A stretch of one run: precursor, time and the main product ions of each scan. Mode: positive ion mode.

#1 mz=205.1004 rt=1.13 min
mz:188.070 | intensity:100
mz:146.061 | intensity:25
mz:132.081 | intensity:18
mz:117.058 | intensity:16
mz:144.082 | intensity:13
mz:130.066 | intensity:11
mz:143.071 | intensity:11
mz:147.064 | intensity:10
mz:203.047 | intensity:10
mz:115.057 | intensity:10
mz:189.072 | intensity:8
mz:163.944 | intensity:7
mz:162.010 | intensity:7
mz:91.054 | intensity:6
mz:105.069 | intensity:6
mz:125.984 | intensity:6
mz:135.948 | intensity:6
mz:142.025 | intensity:6
mz:159.093 | intensity:6
mz:187.927 | intensity:6
mz:167.069 | intensity:6
mz:119.070 | intensity:6
mz:141.054 | intensity:6
mz:154.962 | intensity:6
mz:163.001 | intensity:6
mz:176.031 | intensity:6
mz:131.053 | intensity:6
mz:170.057 | intensity:6

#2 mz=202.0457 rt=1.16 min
mz:202.044 | intensity:100
mz:188.071 | intensity:39
mz:146.060 | intensity:16
mz:115.053 | intensity:12
mz:158.961 | intensity:10
mz:200.200 | intensity:9
mz:131.062 | intensity:9
mz:142.063 | intensity:7
mz:86.876 | intensity:6
mz:117.057 | intensity:6
mz:106.069 | intensity:6
mz:144.080 | intensity:6
mz:165.109 | intensity:6
mz:180.071 | intensity:6
mz:116.048 | intensity:5
mz:141.093 | intensity:5
mz:159.950 | intensity:5
mz:175.035 | intensity:5
mz:132.063 | intensity:5
mz:159.096 | intensity:5
mz:176.002 | intensity:5
mz:125.058 | intensity:5
mz:170.060 | intensity:5
mz:176.031 | intensity:5
mz:128.949 | intensity:5
mz:143.079 | intensity:5
mz:187.026 | intensity:5
mz:114.973 | intensity:4

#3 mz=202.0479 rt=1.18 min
mz:188.072 | intensity:100
mz:131.059 | intensity:42
mz:146.061 | intensity:35
mz:155.976 | intensity:21
mz:115.056 | intensity:21
mz:144.081 | intensity:20
mz:158.964 | intensity:20
mz:159.094 | intensity:20
mz:117.937 | intensity:18
mz:96.965 | intensity:17
mz:117.057 | intensity:15
mz:142.067 | intensity:15
mz:124.955 | intensity:14
mz:125.058 | intensity:14
mz:130.060 | intensity:14
mz:169.077 | intensity:14
mz:92.049 | intensity:14
mz:109.067 | intensity:14
mz:145.002 | intensity:14
mz:200.237 | intensity:14
mz:91.052 | intensity:13
mz:115.978 | intensity:13
mz:132.081 | intensity:13
mz:143.999 | intensity:13
mz:157.065 | intensity:13
mz:182.115 | intensity:13
mz:116.003 | intensity:12
mz:135.115 | intensity:12

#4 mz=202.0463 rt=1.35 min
mz:202.044 | intensity:100
mz:175.033 | intensity:10
mz:131.060 | intensity:8
mz:188.069 | intensity:7
mz:177.026 | intensity:5
mz:97.990 | intensity:5
mz:146.059 | intensity:5
mz:143.017 | intensity:4
mz:149.060 | intensity:4
mz:101.060 | intensity:3
mz:123.080 | intensity:3
mz:159.966 | intensity:3
mz:168.963 | intensity:3
mz:105.046 | intensity:3
mz:170.058 | intensity:3
mz:181.948 | intensity:3
mz:104.051 | intensity:3
mz:132.064 | intensity:3
mz:158.962 | intensity:3
mz:143.059 | intensity:3
mz:162.004 | intensity:3
mz:189.049 | intensity:3
mz:117.934 | intensity:3
mz:131.977 | intensity:3
mz:146.958 | intensity:3
mz:141.046 | intensity:3
mz:160.996 | intensity:3
mz:163.944 | intensity:3

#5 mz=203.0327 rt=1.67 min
mz:131.062 | intensity:100
mz:175.032 | intensity:62
mz:134.003 | intensity:42
mz:101.956 | intensity:32
mz:143.063 | intensity:32
mz:173.014 | intensity:31
mz:144.025 | intensity:30
mz:175.109 | intensity:30
mz:163.940 | intensity:29
mz:158.121 | intensity:27
mz:156.981 | intensity:26
mz:169.090 | intensity:26
mz:165.089 | intensity:25
mz:132.062 | intensity:18

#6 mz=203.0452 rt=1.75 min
mz:203.046 | intensity:100
mz:132.066 | intensity:54
mz:131.061 | intensity:44
mz:175.035 | intensity:30
mz:142.054 | intensity:19
mz:95.085 | intensity:18
mz:163.944 | intensity:17
mz:184.941 | intensity:17
mz:143.065 | intensity:16
mz:187.105 | intensity:16
mz:115.051 | intensity:15
mz:147.059 | intensity:13
mz:176.031 | intensity:13
mz:177.031 | intensity:13
mz:115.980 | intensity:10

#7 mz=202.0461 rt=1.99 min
mz:202.044 | intensity:100
mz:131.060 | intensity:12
mz:175.034 | intensity:5
mz:200.203 | intensity:2
mz:176.038 | intensity:2
mz:99.048 | intensity:2
mz:183.100 | intensity:1
mz:144.065 | intensity:1
mz:170.068 | intensity:1
mz:159.095 | intensity:1
mz:131.974 | intensity:1
mz:159.963 | intensity:1
mz:183.145 | intensity:1
mz:143.062 | intensity:1
mz:155.106 | intensity:1
mz:185.022 | intensity:1
mz:187.102 | intensity:1
mz:97.966 | intensity:1
mz:139.077 | intensity:1
mz:156.141 | intensity:1
mz:158.078 | intensity:1
mz:166.094 | intensity:1
mz:184.096 | intensity:1
mz:151.083 | intensity:1
mz:133.002 | intensity:1
mz:141.971 | intensity:1
mz:163.940 | intensity:1
mz:132.061 | intensity:1

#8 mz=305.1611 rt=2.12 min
mz:137.061 | intensity:100
mz:138.062 | intensity:25
mz:265.113 | intensity:15
mz:125.996 | intensity:15
mz:145.127 | intensity:14
mz:257.066 | intensity:14
mz:287.090 | intensity:14
mz:225.064 | intensity:13
mz:116.963 | intensity:12
mz:165.055 | intensity:12
mz:241.079 | intensity:12
mz:253.043 | intensity:12
mz:272.115 | intensity:12
mz:303.290 | intensity:12
mz:95.045 | intensity:12
mz:286.178 | intensity:12
mz:286.289 | intensity:12
mz:287.026 | intensity:12
mz:102.970 | intensity:11
mz:168.055 | intensity:11
mz:233.120 | intensity:11
mz:303.134 | intensity:10
mz:303.032 | intensity:9

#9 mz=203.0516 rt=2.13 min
mz:131.061 | intensity:100
mz:175.031 | intensity:78
mz:203.048 | intensity:76
mz:104.052 | intensity:40
mz:169.088 | intensity:21
mz:132.067 | intensity:19
mz:143.059 | intensity:19
mz:105.071 | intensity:15
mz:192.051 | intensity:13
mz:123.078 | intensity:13
mz:170.066 | intensity:13
mz:176.036 | intensity:13
mz:105.932 | intensity:12
mz:115.982 | intensity:12
mz:134.007 | intensity:12
mz:138.974 | intensity:12
mz:184.968 | intensity:11
mz:156.065 | intensity:11
mz:151.071 | intensity:9

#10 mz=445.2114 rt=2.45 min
mz:265.144 | intensity:100
mz:247.133 | intensity:21
mz:266.148 | intensity:13
mz:211.112 | intensity:9
mz:105.073 | intensity:9
mz:193.089 | intensity:6
mz:267.150 | intensity:5
mz:197.105 | intensity:4
mz:371.143 | intensity:4
mz:413.124 | intensity:4
mz:111.043 | intensity:4
mz:217.126 | intensity:4
mz:155.103 | intensity:4
mz:178.121 | intensity:4
mz:139.149 | intensity:4
mz:156.088 | intensity:4
mz:175.078 | intensity:4
mz:199.119 | intensity:4
mz:145.101 | intensity:4
mz:151.992 | intensity:4
mz:160.116 | intensity:4
mz:183.206 | intensity:4
mz:187.110 | intensity:4
mz:189.090 | intensity:4
mz:204.110 | intensity:3
mz:255.125 | intensity:3
mz:394.274 | intensity:3
mz:430.080 | intensity:3

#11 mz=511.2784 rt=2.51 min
mz:511.272 | intensity:100
mz:267.160 | intensity:22
mz:265.142 | intensity:14
mz:251.127 | intensity:13
mz:181.048 | intensity:13
mz:283.164 | intensity:12
mz:268.161 | intensity:12
mz:209.079 | intensity:10
mz:240.082 | intensity:10
mz:212.131 | intensity:9
mz:285.119 | intensity:9
mz:384.116 | intensity:9
mz:313.158 | intensity:8
mz:408.148 | intensity:8
mz:455.094 | intensity:8
mz:509.151 | intensity:8
mz:265.109 | intensity:8
mz:267.112 | intensity:8
mz:309.155 | intensity:8
mz:487.113 | intensity:8
mz:311.197 | intensity:8
mz:339.181 | intensity:8
mz:355.047 | intensity:8
mz:168.080 | intensity:7
mz:199.054 | intensity:7
mz:229.066 | intensity:7
mz:281.136 | intensity:7
mz:299.046 | intensity:7

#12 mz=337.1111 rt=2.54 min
mz:337.107 | intensity:100
mz:241.155 | intensity:11
mz:131.087 | intensity:10
mz:133.096 | intensity:10
mz:275.177 | intensity:9
mz:123.078 | intensity:9
mz:248.164 | intensity:9
mz:328.144 | intensity:9
mz:335.121 | intensity:9
mz:243.132 | intensity:8
mz:318.173 | intensity:8
mz:128.963 | intensity:8
mz:162.055 | intensity:8
mz:191.096 | intensity:8
mz:235.139 | intensity:8
mz:279.205 | intensity:8
mz:226.995 | intensity:8
mz:235.047 | intensity:8
mz:279.049 | intensity:8
mz:321.137 | intensity:8
mz:321.163 | intensity:8
mz:319.151 | intensity:7
mz:335.182 | intensity:5

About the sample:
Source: Homo sapiens
MS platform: maXis
Material: skin swab
Title: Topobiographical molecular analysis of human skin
